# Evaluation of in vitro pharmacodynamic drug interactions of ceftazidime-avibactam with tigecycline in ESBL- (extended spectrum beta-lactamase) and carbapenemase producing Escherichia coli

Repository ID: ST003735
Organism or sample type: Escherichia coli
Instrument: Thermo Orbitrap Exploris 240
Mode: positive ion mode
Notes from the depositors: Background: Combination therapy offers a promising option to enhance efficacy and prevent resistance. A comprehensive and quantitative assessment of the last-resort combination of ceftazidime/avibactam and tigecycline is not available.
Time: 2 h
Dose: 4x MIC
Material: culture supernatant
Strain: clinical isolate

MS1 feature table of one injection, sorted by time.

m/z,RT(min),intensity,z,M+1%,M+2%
431.236,14.90,6.8e5,1,17,-
377.167,14.91,8.2e5,1,16,-
445.313,14.91,6.3e5,1,21,-
166.086,14.94,6.6e6,-,-,-
86.096,14.94,5.9e6,-,-,-
70.065,14.94,4.2e6,-,-,-
90.055,14.94,4.1e6,-,-,-
150.058,14.94,3.8e6,-,-,-
289.162,14.96,9.4e5,1,13,-
104.070,14.97,2.1e6,-,-,-
261.156,14.97,1.3e6,1,11,-
436.733,14.97,8.4e5,-,-,-
361.183,14.99,2.3e6,1,14,-
199.131,15.02,7.1e5,2,30,-
116.072,15.02,6.4e5,-,-,-
72.081,15.03,3.5e6,-,-,-
150.058,15.05,3.6e6,-,-,-
333.177,15.05,6.8e5,1,16,-
86.096,15.06,5.4e6,-,-,-
434.177,15.08,1.8e6,1,21,-
84.081,15.08,9.7e5,-,-,-
281.151,15.08,7.5e5,-,-,-
304.161,15.10,6.3e6,1,11,-
315.700,15.10,7.8e5,2,25,-
174.135,15.11,3.4e6,1,7,-
187.108,15.11,1.8e6,1,8,-
276.155,15.13,7.5e6,1,11,-
147.113,15.14,5.4e6,-,-,-
150.058,15.14,3.7e6,-,-,-
104.070,15.14,2.1e6,-,-,-
363.187,15.16,7.6e5,-,-,-
325.160,15.17,1.1e6,1,11,-
555.288,15.17,8.5e5,2,58,-
391.182,15.17,8.5e5,1,15,-
349.172,15.19,6.3e5,1,14,-
290.146,15.20,7.0e5,-,-,-
194.650,15.23,1.6e6,2,19,-
732.352,15.25,9.8e5,2,76,-
72.081,15.26,3.6e6,-,-,-
146.129,15.30,2.7e6,1,7,-
473.344,15.30,1.3e6,1,25,-
84.081,15.30,1.0e6,-,-,-
488.571,15.30,7.9e5,1,12,-
86.096,15.33,6.2e6,-,-,-
70.065,15.33,4.1e6,-,-,-
262.151,15.34,1.2e6,1,11,-
494.246,15.36,1.2e6,2,33,-
489.339,15.36,6.5e5,1,27,-
499.754,15.37,8.2e5,2,34,-
442.193,15.37,6.3e5,-,-,-
517.334,15.39,2.2e6,1,24,5
383.240,15.39,1.8e6,1,20,-
433.229,15.39,1.3e6,1,18,-
488.905,15.39,6.2e5,3,47,-
86.096,15.40,5.3e6,-,-,-
703.353,15.40,9.6e5,3,71,-
104.071,15.42,2.0e6,-,-,-
234.145,15.43,3.7e6,1,10,-
436.715,15.46,9.0e5,1,17,-
555.264,15.46,8.8e5,3,89,-
462.256,15.48,1.9e6,2,48,-
703.018,15.48,8.2e5,1,29,-
118.086,15.51,4.9e6,-,-,-
104.070,15.51,2.0e6,-,-,-
273.048,15.54,1.8e6,1,8,-
215.648,15.54,1.5e6,2,21,-
416.298,15.54,1.1e6,1,19,-
208.653,15.54,8.7e5,2,17,-
381.224,15.56,9.6e5,1,20,-
123.085,15.56,8.4e5,-,-,-
547.291,15.57,8.3e5,2,59,-
70.065,15.60,4.2e6,-,-,-
84.081,15.62,7.8e5,-,-,-
293.136,15.63,7.1e5,1,13,-
186.136,15.65,2.6e6,2,12,-
618.807,15.65,7.2e5,2,75,-
250.122,15.66,7.0e5,-,-,-
582.299,15.68,4.1e6,2,57,-
186.136,15.71,4.5e6,2,18,-
74.060,15.71,9.0e5,-,-,-
150.058,15.74,3.8e6,-,-,-
166.086,15.76,6.6e6,-,-,-
86.096,15.76,6.5e6,-,-,-
118.086,15.76,5.8e6,-,-,-
70.065,15.76,4.2e6,-,-,-
72.081,15.76,3.7e6,-,-,-
402.282,15.76,2.4e6,1,17,-
104.071,15.76,2.1e6,-,-,-
132.065,15.76,1.7e6,-,-,-
201.645,15.76,1.2e6,2,18,-
84.081,15.79,8.9e5,-,-,-
74.060,15.82,1.0e6,-,-,-
118.086,15.88,5.4e6,-,-,-
106.050,15.88,6.0e5,-,-,-
263.653,15.90,1.1e6,2,21,-
526.298,15.91,5.0e6,1,25,4
179.128,15.91,3.4e6,-,-,-
442.193,15.91,9.5e5,1,16,-
90.055,15.93,3.8e6,-,-,-
72.081,15.93,3.6e6,-,-,-
271.661,15.94,7.0e5,2,19,-
179.128,15.96,5.9e6,2,18,-
246.181,15.96,1.6e6,1,13,-
375.273,15.96,1.4e6,-,-,-
191.116,15.96,7.5e5,-,-,-
396.258,15.96,6.2e5,-,-,-
381.224,15.97,2.4e6,1,19,-
86.096,16.02,5.7e6,-,-,-
118.086,16.02,5.1e6,-,-,-
517.334,16.04,7.9e6,1,25,4
70.065,16.04,4.0e6,-,-,-
104.070,16.04,2.1e6,-,-,-
74.060,16.04,1.0e6,-,-,-
84.081,16.04,8.7e5,-,-,-
259.171,16.05,6.6e6,2,26,-
130.086,16.05,1.7e6,-,-,-
118.086,16.11,4.9e6,-,-,-
234.061,16.13,7.1e6,1,9,2
146.045,16.13,2.2e6,1,5,-
216.050,16.13,1.6e6,1,9,-
192.087,16.13,7.7e5,1,10,-
402.282,16.14,4.2e6,1,18,2
201.645,16.14,3.9e6,2,21,-
284.172,16.16,1.2e6,1,18,-
76.039,16.16,7.0e5,-,-,-
674.839,16.20,8.7e5,2,78,-
461.308,16.22,7.6e5,1,21,-
70.065,16.25,4.0e6,-,-,-
72.081,16.25,3.5e6,-,-,-
104.071,16.25,2.1e6,-,-,-
84.081,16.25,8.1e5,-,-,-
150.058,16.27,3.6e6,-,-,-
132.065,16.28,1.6e6,-,-,-
369.126,16.28,1.2e6,1,13,9
309.172,16.30,7.6e5,2,27,-
320.692,16.31,6.1e5,2,23,-
388.292,16.33,7.9e5,1,23,-
433.229,16.34,1.2e6,1,23,-
104.071,16.37,2.2e6,-,-,-
229.148,16.37,7.1e5,2,27,-
118.086,16.39,5.4e6,-,-,-
312.178,16.39,4.3e6,1,12,-
90.055,16.39,3.9e6,-,-,-
156.592,16.39,1.2e6,2,13,-
84.081,16.39,7.5e5,-,-,-
72.081,16.42,3.3e6,-,-,-
74.060,16.45,8.6e5,-,-,-
447.235,16.50,3.3e6,1,22,3
438.271,16.51,9.5e5,1,23,-
374.276,16.53,3.9e6,1,20,-
150.058,16.53,3.5e6,-,-,-
84.081,16.54,7.9e5,-,-,-
86.096,16.56,5.9e6,-,-,-
118.086,16.56,5.3e6,-,-,-
90.055,16.56,3.8e6,-,-,-
266.161,16.57,1.3e6,1,14,-
285.169,16.57,9.0e5,-,-,-
413.214,16.60,1.5e6,1,18,-
130.086,16.60,1.3e6,-,-,-
84.081,16.60,6.3e5,-,-,-
152.036,16.65,1.6e6,1,14,11
73.532,16.68,1.2e6,-,-,-
265.016,16.70,2.4e6,1,24,28
242.000,16.70,1.8e6,1,22,31
223.989,16.70,1.6e6,1,26,28
123.040,16.70,1.4e6,1,13,17
74.060,16.70,9.9e5,-,-,-
94.045,16.70,9.3e5,-,-,-
82.537,16.70,6.5e5,-,-,-
337.969,16.70,6.1e5,-,-,-
110.009,16.71,4.4e6,1,4,14
152.036,16.71,2.2e6,-,-,-
128.019,16.71,1.6e6,1,5,14
169.046,16.71,1.5e6,1,12,17
150.058,16.85,3.5e6,-,-,-
84.081,16.85,6.4e5,-,-,-
106.050,16.85,6.1e5,-,-,-
90.055,16.94,3.8e6,-,-,-
413.225,16.94,1.7e6,1,17,-
70.065,16.96,4.5e6,-,-,-
683.824,16.96,8.9e5,2,77,-
90.055,17.01,4.0e6,-,-,-
150.058,17.01,3.6e6,-,-,-
156.077,17.01,3.5e6,1,7,-
132.065,17.01,1.7e6,-,-,-
266.161,17.01,1.6e6,1,13,-
322.127,17.01,6.5e5,-,-,-
285.169,17.02,2.0e6,1,10,-
567.336,17.02,8.4e5,1,32,-
306.153,17.04,1.4e6,1,15,-
86.096,17.07,6.6e6,-,-,-
72.081,17.07,3.8e6,-,-,-
150.058,17.08,3.7e6,-,-,-
100.076,17.08,1.2e6,-,-,-
74.060,17.08,1.0e6,-,-,-
104.071,17.10,2.1e6,-,-,-
86.096,17.11,6.0e6,-,-,-
70.065,17.11,4.1e6,-,-,-
166.086,17.13,6.3e6,-,-,-
491.787,17.13,9.7e5,2,55,-
74.060,17.13,9.4e5,-,-,-
90.055,17.31,3.6e6,-,-,-
72.081,17.31,3.6e6,-,-,-
74.060,17.31,9.6e5,-,-,-
150.058,17.33,3.5e6,-,-,-
404.250,17.36,1.7e6,1,17,-
84.081,17.36,6.7e5,-,-,-
118.086,17.42,5.2e6,-,-,-
90.055,17.42,3.7e6,-,-,-
70.065,17.42,3.7e6,-,-,-
166.086,17.44,6.1e6,-,-,-
133.032,17.44,7.4e5,-,-,-
438.271,17.47,3.2e6,1,22,-
219.639,17.47,1.3e6,2,20,-
376.255,17.48,1.0e6,1,16,-
72.081,17.50,3.2e6,-,-,-
70.065,17.51,3.8e6,-,-,-
118.086,17.53,5.0e6,-,-,-
90.055,17.53,3.7e6,-,-,-
74.060,17.53,8.9e5,-,-,-
118.086,17.56,4.5e6,-,-,-
90.055,17.59,3.8e6,-,-,-
70.065,17.59,3.6e6,-,-,-
72.081,17.60,3.1e6,-,-,-
86.096,17.62,5.5e6,-,-,-
150.058,17.64,3.4e6,-,-,-
167.089,17.64,6.3e5,1,5,-
72.081,17.65,3.2e6,-,-,-
104.071,17.65,1.9e6,-,-,-
120.081,17.65,1.3e6,-,-,-
86.096,17.70,5.4e6,-,-,-
74.060,17.70,9.7e5,-,-,-
86.096,17.76,5.1e6,-,-,-
166.086,17.82,6.1e6,-,-,-
118.086,17.82,4.8e6,-,-,-
90.055,17.82,3.6e6,-,-,-
123.085,17.88,8.1e5,-,-,-
86.096,17.93,5.0e6,-,-,-
118.086,17.93,4.7e6,-,-,-
72.081,17.93,2.9e6,-,-,-
120.065,17.93,2.6e6,-,-,-
86.096,17.96,4.8e6,-,-,-
90.055,17.99,3.8e6,-,-,-
150.058,17.99,3.3e6,-,-,-
72.081,17.99,2.9e6,-,-,-
166.086,18.01,5.8e6,-,-,-
86.096,18.04,5.0e6,-,-,-
100.076,18.08,8.6e5,-,-,-
74.060,18.10,8.4e5,-,-,-
166.086,18.11,5.8e6,-,-,-
86.096,18.13,4.8e6,-,-,-
118.086,18.13,4.3e6,-,-,-
90.055,18.13,3.9e6,-,-,-
150.058,18.13,3.3e6,-,-,-
100.076,18.13,8.2e5,-,-,-
76.039,18.13,7.4e5,-,-,-
70.065,18.14,3.4e6,-,-,-
132.065,18.17,1.4e6,-,-,-
72.081,18.19,2.6e6,-,-,-
72.081,18.24,2.6e6,-,-,-
72.081,18.27,2.5e6,-,-,-
147.113,18.28,1.3e6,-,-,-
106.050,18.28,6.2e5,-,-,-
150.058,18.30,3.3e6,-,-,-
104.071,18.31,1.5e6,-,-,-
76.039,18.35,8.4e5,-,-,-
120.065,18.36,2.7e6,-,-,-
166.086,18.42,5.9e6,-,-,-
150.058,18.42,3.4e6,-,-,-
72.081,18.42,2.6e6,-,-,-
90.055,18.44,3.7e6,-,-,-
106.050,18.48,6.3e5,1,5,-
132.065,18.51,1.4e6,-,-,-
70.065,18.53,3.3e6,-,-,-
86.096,18.54,4.1e6,-,-,-
90.055,18.56,3.6e6,-,-,-
117.074,18.56,1.4e6,-,-,-
147.113,18.56,1.1e6,-,-,-
118.086,18.59,4.1e6,-,-,-
76.039,18.59,9.0e5,-,-,-
120.065,18.62,2.7e6,-,-,-
116.072,18.62,7.2e5,-,-,-
132.065,18.70,1.7e6,-,-,-
90.055,18.73,3.7e6,-,-,-
118.086,18.74,4.0e6,-,-,-
104.071,18.74,1.4e6,-,-,-
76.039,18.74,9.8e5,-,-,-
86.096,18.76,4.1e6,-,-,-
120.065,18.76,2.8e6,-,-,-
100.076,18.77,8.3e5,-,-,-
90.055,18.79,3.6e6,-,-,-
106.050,18.82,6.9e5,-,-,-
132.065,18.87,1.8e6,-,-,-
120.081,18.88,1.3e6,-,-,-
86.096,18.91,4.1e6,-,-,-
90.055,18.91,3.7e6,-,-,-
76.039,18.91,9.5e5,-,-,-
150.058,18.93,3.5e6,-,-,-
70.065,18.94,3.6e6,-,-,-
166.086,18.96,6.0e6,-,-,-
120.065,18.97,2.7e6,-,-,-
74.060,18.97,8.5e5,-,-,-
60.044,18.99,7.2e5,-,-,-
106.050,18.99,6.9e5,-,-,-
118.086,19.00,3.9e6,-,-,-
86.096,19.02,4.0e6,-,-,-
72.081,19.03,2.4e6,-,-,-
90.055,19.05,3.6e6,-,-,-
117.074,19.07,1.5e6,1,3,-
147.113,19.07,1.0e6,-,-,-
86.096,19.10,4.1e6,-,-,-
120.065,19.10,2.6e6,-,-,-
133.032,19.10,6.7e5,-,-,-
76.039,19.13,9.7e5,1,4,-
90.055,19.17,3.5e6,-,-,-
118.086,19.19,3.9e6,-,-,-
117.074,19.20,1.4e6,-,-,-
90.055,19.25,3.6e6,-,-,-
60.044,19.25,7.4e5,-,-,-
132.065,19.26,2.0e6,-,-,-
167.090,19.26,6.0e5,-,-,-
120.065,19.30,2.8e6,-,-,-
90.055,19.34,3.6e6,-,-,-
132.065,19.34,2.1e6,-,-,-
120.081,19.36,1.2e6,-,-,-
117.074,19.37,1.3e6,-,-,-
76.039,19.37,9.7e5,-,-,-
90.055,19.39,3.6e6,-,-,-
130.050,19.39,8.6e5,-,-,-
118.086,19.42,3.6e6,-,-,-
70.065,19.45,3.5e6,-,-,-
118.086,19.47,3.8e6,-,-,-
147.113,19.47,1.0e6,-,-,-
158.117,19.47,6.1e5,-,-,-
86.096,19.50,4.0e6,-,-,-
72.081,19.50,2.3e6,-,-,-
132.065,19.50,2.1e6,-,-,-
74.060,19.50,8.2e5,-,-,-
106.050,19.51,7.2e5,-,-,-
117.074,19.54,1.4e6,-,-,-
150.058,19.60,3.4e6,-,-,-
104.071,19.70,1.3e6,-,-,-
130.050,19.70,9.8e5,-,-,-
76.039,19.71,8.8e5,-,-,-
118.086,19.73,3.8e6,-,-,-
150.058,19.73,3.2e6,-,-,-
74.060,19.74,7.8e5,-,-,-
166.086,19.76,5.5e6,-,-,-
60.044,19.79,9.6e5,-,-,-
106.050,19.79,6.5e5,-,-,-
86.096,19.80,3.9e6,-,-,-
150.058,19.85,3.1e6,-,-,-
104.071,19.85,1.4e6,-,-,-
132.102,19.91,7.8e6,-,-,-
